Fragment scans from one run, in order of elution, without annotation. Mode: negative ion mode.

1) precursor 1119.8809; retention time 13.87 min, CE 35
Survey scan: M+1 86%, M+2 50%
(155.938, 46);(164.825, 46);(218.233, 53);(227.777, 53);(237.173, 58);(318.692, 54);(342.019, 50);(501.816, 55);(941.780, 1000);(1055.876, 79)

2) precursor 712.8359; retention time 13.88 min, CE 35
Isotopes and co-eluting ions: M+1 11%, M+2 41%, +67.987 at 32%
(117.901, 160);(147.017, 165);(174.956, 774);(304.914, 1000);(351.780, 167);(440.889, 291);(465.203, 166);(513.087, 152);(531.989, 155)

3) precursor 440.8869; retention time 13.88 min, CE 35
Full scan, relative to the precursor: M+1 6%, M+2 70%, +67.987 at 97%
(67.982, 48);(88.005, 54);(89.076, 52);(93.898, 58);(146.960, 314);(174.955, 969);(268.961, 47);(274.856, 56);(304.913, 1000);(368.291, 50)

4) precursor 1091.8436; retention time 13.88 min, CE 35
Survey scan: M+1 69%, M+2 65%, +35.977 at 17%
(115.138, 559);(134.918, 731);(304.755, 901);(342.938, 839);(409.344, 959);(502.888, 1000);(548.594, 969);(597.991, 993);(693.052, 918);(851.882, 975)

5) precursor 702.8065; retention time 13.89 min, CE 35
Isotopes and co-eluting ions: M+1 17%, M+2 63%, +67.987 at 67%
(148.135, 309);(152.179, 310);(164.928, 439);(174.956, 825);(193.813, 313);(294.886, 1000);(304.914, 729);(416.227, 315);(439.355, 346);(621.784, 374)

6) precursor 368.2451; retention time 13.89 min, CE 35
(78.044, 364);(113.923, 378);(224.077, 469);(225.063, 388);(295.152, 386);(296.097, 524);(324.092, 1000)

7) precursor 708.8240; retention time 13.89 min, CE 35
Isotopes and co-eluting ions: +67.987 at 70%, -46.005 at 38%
(84.898, 463);(164.927, 890);(174.837, 463);(174.956, 1000);(204.049, 510);(232.915, 909);(298.208, 485);(368.890, 613);(602.799, 625);(618.379, 495)

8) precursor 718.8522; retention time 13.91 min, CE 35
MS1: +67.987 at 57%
(174.956, 1000);(221.019, 254);(242.943, 468);(290.681, 251);(294.077, 246);(310.930, 356);(378.918, 357);(421.043, 236);(574.193, 212);(672.362, 357)

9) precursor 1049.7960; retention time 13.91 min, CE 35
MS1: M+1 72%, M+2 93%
(202.227, 825);(237.049, 900);(243.193, 923);(432.940, 878);(533.371, 862);(572.919, 921);(609.344, 878);(786.077, 1000);(934.629, 964);(936.946, 942)

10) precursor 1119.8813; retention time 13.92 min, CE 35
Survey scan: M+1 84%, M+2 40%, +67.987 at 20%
(653.924, 49);(941.781, 1000);(1055.858, 63);(1106.820, 54);(1116.396, 54)

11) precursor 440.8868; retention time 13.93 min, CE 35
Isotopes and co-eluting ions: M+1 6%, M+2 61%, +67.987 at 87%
(97.991, 41);(146.960, 361);(168.934, 42);(174.955, 1000);(304.913, 917)

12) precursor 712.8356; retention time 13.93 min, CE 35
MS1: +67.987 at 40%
(147.075, 181);(174.956, 653);(185.136, 182);(304.915, 1000);(350.268, 155);(372.902, 182);(375.393, 188);(440.889, 230);(461.888, 161)

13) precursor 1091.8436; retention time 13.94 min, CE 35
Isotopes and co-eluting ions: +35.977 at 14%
(140.099, 531);(150.985, 677);(308.920, 749);(337.801, 1000);(439.015, 741);(627.992, 834)

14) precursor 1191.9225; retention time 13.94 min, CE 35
(133.083, 103);(147.162, 101);(195.818, 130);(225.858, 107);(227.963, 122);(250.133, 130);(633.992, 174);(956.126, 159);(1013.820, 1000);(1055.867, 938)

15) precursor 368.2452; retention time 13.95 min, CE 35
(71.025, 312);(180.853, 321);(193.013, 325);(225.046, 367);(296.096, 348);(324.092, 1000);(342.327, 348)

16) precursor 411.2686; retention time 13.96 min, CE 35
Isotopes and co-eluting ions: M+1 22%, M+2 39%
(78.918, 1000);(92.928, 335);(103.921, 263);(104.058, 235);(174.032, 229);(222.756, 263)

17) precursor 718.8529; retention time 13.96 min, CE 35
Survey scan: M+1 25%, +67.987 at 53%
(91.055, 172);(174.956, 1000);(242.944, 546);(310.930, 308);(378.919, 348);(439.184, 216);(507.661, 234);(517.832, 239)

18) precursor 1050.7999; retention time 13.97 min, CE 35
(110.127, 576);(132.900, 712);(133.086, 651);(164.928, 656);(245.199, 839);(280.798, 929);(441.653, 811);(485.149, 924);(970.425, 1000)

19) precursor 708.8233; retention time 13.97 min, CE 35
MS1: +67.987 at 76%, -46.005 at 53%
(164.927, 750);(174.957, 1000);(189.239, 364);(190.960, 327);(232.914, 438);(242.945, 391);(368.889, 525);(461.319, 433);(499.224, 405);(703.192, 333)

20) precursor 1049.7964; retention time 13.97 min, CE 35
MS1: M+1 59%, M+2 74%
(126.066, 787);(139.994, 674);(254.199, 871);(342.884, 950);(561.055, 958);(634.857, 956);(796.786, 1000);(893.913, 950);(995.631, 885);(1013.340, 926)

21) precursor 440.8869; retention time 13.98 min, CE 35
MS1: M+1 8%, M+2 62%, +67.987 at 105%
(78.025, 48);(121.161, 41);(146.960, 313);(174.955, 1000);(256.221, 44);(304.913, 843);(350.153, 53)

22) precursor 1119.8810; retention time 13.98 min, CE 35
(473.756, 63);(586.327, 66);(635.433, 55);(941.781, 1000);(964.344, 61);(1015.693, 60);(1055.865, 79)

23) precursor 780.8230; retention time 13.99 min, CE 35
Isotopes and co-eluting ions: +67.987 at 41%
(174.955, 690);(179.224, 369);(232.209, 383);(270.888, 452);(304.913, 1000);(305.238, 439);(316.264, 383);(372.899, 428);(679.291, 449);(708.447, 461)

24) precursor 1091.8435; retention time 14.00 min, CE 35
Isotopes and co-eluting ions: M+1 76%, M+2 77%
(182.116, 706);(206.974, 901);(228.220, 833);(289.805, 761);(332.838, 763);(661.318, 1000);(766.544, 892)

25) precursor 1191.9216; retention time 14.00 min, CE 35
(192.779, 197);(303.329, 207);(400.872, 213);(453.321, 196);(576.241, 261);(635.683, 280);(772.955, 206);(820.916, 197);(1014.823, 1000);(1056.872, 849)

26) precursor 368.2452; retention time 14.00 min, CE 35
(86.037, 352);(104.086, 356);(220.876, 367);(224.076, 941);(226.150, 427);(277.872, 382);(296.096, 979);(324.092, 1000)

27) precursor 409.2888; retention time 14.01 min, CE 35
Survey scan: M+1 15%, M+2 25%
(122.061, 854);(126.143, 898);(318.189, 947);(375.832, 1000)

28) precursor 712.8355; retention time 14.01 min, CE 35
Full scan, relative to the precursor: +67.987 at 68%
(174.956, 827);(187.045, 161);(304.915, 1000);(307.221, 155);(318.904, 165);(329.978, 146);(372.901, 309);(440.891, 166);(480.419, 160);(522.141, 146)

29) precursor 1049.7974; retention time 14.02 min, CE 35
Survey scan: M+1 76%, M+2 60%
(144.053, 707);(179.178, 815);(217.944, 720);(234.063, 694);(252.730, 874);(273.243, 775);(640.285, 773);(653.998, 1000);(801.969, 909);(937.879, 937)

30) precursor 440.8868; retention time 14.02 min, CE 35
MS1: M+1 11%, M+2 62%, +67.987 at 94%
(88.105, 50);(146.960, 440);(174.955, 1000);(202.027, 49);(269.727, 47);(304.913, 905);(394.821, 54)

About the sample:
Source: Homo sapiens
Mass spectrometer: Obitrap ID-X Tribrid
This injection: clinical group: deceased body donor; method: HILIC, negative ESI, metabolomics; material: tibial bone; decomposition stage: Fresh; time: 2-10 days (fresh, pre-placement)
Project: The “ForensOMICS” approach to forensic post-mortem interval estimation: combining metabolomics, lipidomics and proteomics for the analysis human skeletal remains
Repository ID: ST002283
